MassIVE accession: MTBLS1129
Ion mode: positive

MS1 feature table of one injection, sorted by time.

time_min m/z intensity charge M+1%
1.76 334.026 8.0e3 2 30
1.76 382.518 3.0e3 - -
1.77 134.116 2.0e4 1 8
1.77 159.027 6.5e3 - -
1.77 262.163 5.2e3 - -
1.77 250.080 5.0e3 - -
1.77 293.072 3.9e3 - -
1.78 275.073 1.6e4 - -
1.78 275.984 3.1e3 - -
1.79 309.166 5.5e3 2 37
1.79 328.142 4.8e3 2 34
1.79 236.989 3.4e3 - -
1.79 920.275 4.8e3 2 74
1.80 350.659 4.3e3 - -
1.82 570.323 4.8e3 1 34
1.82 304.641 3.7e3 - -
1.82 412.256 7.9e3 1 22
1.82 385.225 4.7e3 2 42
1.82 297.106 3.2e3 - -
1.83 239.969 4.3e3 - -
1.83 167.012 8.5e3 - -
1.83 246.206 5.2e3 - -
1.83 239.966 4.2e3 - -
1.83 231.910 3.7e3 - -
1.84 192.064 6.8e3 - -
1.84 258.130 4.0e3 - -
1.84 209.092 3.6e3 - -
1.85 603.260 7.3e3 1 32
1.85 321.107 6.2e3 - -
1.85 146.058 3.8e3 - -
1.85 126.989 3.3e3 - -
1.86 467.574 4.2e3 - -
1.86 486.551 4.2e3 - -
1.86 351.163 4.1e3 2 37
1.87 334.520 1.4e4 - -
1.87 280.674 1.4e4 2 27
1.87 652.060 1.0e4 - -
1.87 388.012 9.3e3 2 34
1.87 383.012 6.6e3 - -
1.87 675.092 5.5e3 - -
1.87 405.513 3.5e3 - -
1.87 380.020 3.4e3 - -
1.87 136.062 2.2e4 - -
1.87 560.341 1.4e4 1 27
1.87 691.061 1.2e4 - -
1.87 338.049 1.2e4 2 25
1.87 278.071 1.1e4 - -
1.87 582.320 9.6e3 - -
1.87 271.670 7.7e3 2 55
1.87 397.014 7.5e3 2 35
1.87 375.552 7.5e3 - -
1.87 330.058 6.6e3 - -
1.87 367.562 5.9e3 2 35
1.87 268.107 5.7e3 - -
1.87 263.354 5.2e3 - -
1.87 347.046 4.2e3 2 37
1.87 299.646 3.9e3 2 33
1.87 679.545 3.5e3 - -
1.87 672.087 3.5e3 - -
1.87 374.008 3.4e3 - -
1.88 556.002 1.2e4 1 18
1.88 324.060 6.2e3 - -
1.88 420.081 5.2e3 - -
1.88 680.080 4.6e3 2 48
1.88 413.203 4.2e3 - -
1.88 699.059 3.2e3 - -
1.88 247.167 3.0e3 - -
1.88 153.041 1.5e4 - -
1.88 335.057 1.5e4 2 23
1.88 307.064 1.1e4 - -
1.88 518.056 1.0e4 1 19
1.88 363.037 7.6e3 - -
1.88 454.182 6.3e3 - -
1.88 405.010 5.3e3 - -
1.88 396.003 4.6e3 2 70
1.88 373.003 3.6e3 - -
1.88 574.014 3.6e3 - -
1.88 382.007 3.0e3 - -
1.89 490.569 6.2e3 2 54
1.89 498.554 2.0e4 2 48
1.89 707.049 1.0e4 1 19
1.89 487.574 8.1e3 2 46
1.89 493.291 7.0e3 2 51
1.89 517.528 6.8e3 - -
1.89 506.549 6.0e3 2 41
1.89 716.391 5.8e3 1 36
1.89 455.543 3.4e3 2 42
1.89 958.150 3.2e3 - -
1.89 462.006 3.0e3 - -
1.89 509.539 2.9e3 2 57
1.90 263.071 1.5e4 1 12
1.90 254.161 1.1e4 - -
1.90 487.039 7.7e3 - -
1.90 738.370 4.9e3 - -
1.90 479.277 3.7e3 - -
1.90 506.016 3.6e3 - -
1.90 490.268 3.3e3 2 49
1.90 486.283 1.2e4 2 46
1.90 346.526 8.5e3 - -
1.90 279.092 7.9e3 - -
1.90 468.068 6.5e3 2 34
1.90 935.122 5.5e3 1 30
1.90 355.530 5.5e3 - -
1.90 497.275 5.2e3 2 49
1.90 504.285 3.8e3 2 46
1.90 973.067 3.4e3 - -
1.90 286.570 3.2e3 - -
1.91 102.046 1.8e4 - -
1.91 91.054 1.6e4 - -
1.91 119.072 1.3e4 - -
1.91 267.029 1.3e4 - -
1.91 692.044 1.2e4 1 20
1.91 131.049 1.1e4 - -
1.91 333.991 1.1e4 - -
1.91 188.068 1.0e4 - -
1.91 204.033 9.7e3 - -
1.91 93.069 8.6e3 - -
1.91 302.001 8.5e3 - -
1.91 234.059 8.0e3 - -
1.91 453.064 6.8e3 1 21
1.91 245.061 5.5e3 - -
1.91 247.128 5.1e3 - -
1.91 391.091 4.9e3 - -
1.91 117.057 4.3e3 - -
1.91 272.021 4.2e3 - -
1.91 210.051 4.1e3 - -
1.91 676.072 4.0e3 - -
1.91 351.999 3.8e3 - -
1.91 388.502 3.7e3 2 27
1.91 233.552 3.6e3 - -
1.91 77.038 7.8e3 - -
1.91 447.592 3.9e3 - -
1.92 550.118 1.1e4 1 20
1.92 491.585 7.9e3 2 34
1.92 281.113 4.1e3 - -
1.92 588.063 3.0e3 - -
1.92 589.138 2.4e4 1 20
1.92 439.595 8.0e3 2 77
1.92 510.557 4.8e3 2 37
1.92 458.570 4.7e3 2 78
1.92 627.355 4.7e3 - -
1.92 294.538 4.4e3 - -
1.92 438.087 3.4e3 - -
1.92 649.334 2.9e3 - -
1.93 573.143 1.9e4 1 20
1.93 306.050 1.5e4 - -
1.93 462.101 9.6e3 1 18
1.93 314.047 7.5e3 - -
1.93 476.037 5.8e3 - -
1.93 287.076 4.0e3 - -
1.93 314.183 3.3e3 2 39
1.93 611.095 3.1e3 - -
1.93 479.289 8.8e3 2 55
1.93 414.269 4.8e3 - -
1.93 438.603 3.5e3 3 69
1.93 499.581 3.1e3 - -
1.93 447.057 3.1e3 - -
1.94 357.248 1.6e4 1 18
1.94 244.165 1.5e4 - -
1.94 298.114 1.1e4 - -
1.94 617.205 1.1e4 - -
1.94 490.279 5.9e3 2 66
1.94 179.128 5.2e3 - -
1.94 329.206 4.0e3 - -
1.94 207.639 3.4e3 - -
1.94 472.281 1.7e4 2 52
1.94 483.274 1.5e4 2 52
1.94 443.772 3.7e3 2 67
1.94 491.264 3.4e3 - -
1.94 670.090 3.4e3 1 31
1.95 308.689 4.6e3 2 64
1.95 494.263 3.3e3 2 59
1.95 440.966 3.2e3 2 50
1.95 441.218 3.0e3 - -
1.96 364.704 5.0e3 - -
1.96 401.214 3.8e3 - -
1.96 478.575 3.2e3 - -
1.96 240.102 1.6e4 1 18
1.96 751.383 5.9e3 - -
1.96 386.689 3.5e3 - -
1.96 387.187 3.3e3 - -
1.96 262.083 3.3e3 - -
1.96 451.605 3.1e3 - -
1.97 342.165 6.3e3 - -
1.97 398.176 5.1e3 - -
1.97 510.222 4.4e3 - -
1.97 255.605 3.3e3 - -
1.97 350.219 2.9e3 - -
1.97 574.129 1.7e4 1 19
1.97 526.183 5.3e3 - -
1.97 612.075 3.2e3 - -
1.97 359.194 3.1e3 - -
1.98 305.087 9.1e3 - -
1.98 328.695 1.2e4 2 36
1.98 430.204 8.7e3 - -
1.98 419.215 5.5e3 2 40
1.98 523.220 4.0e3 - -
1.99 408.223 1.8e4 2 40
1.99 509.222 1.4e4 2 46
1.99 487.238 7.8e3 2 41
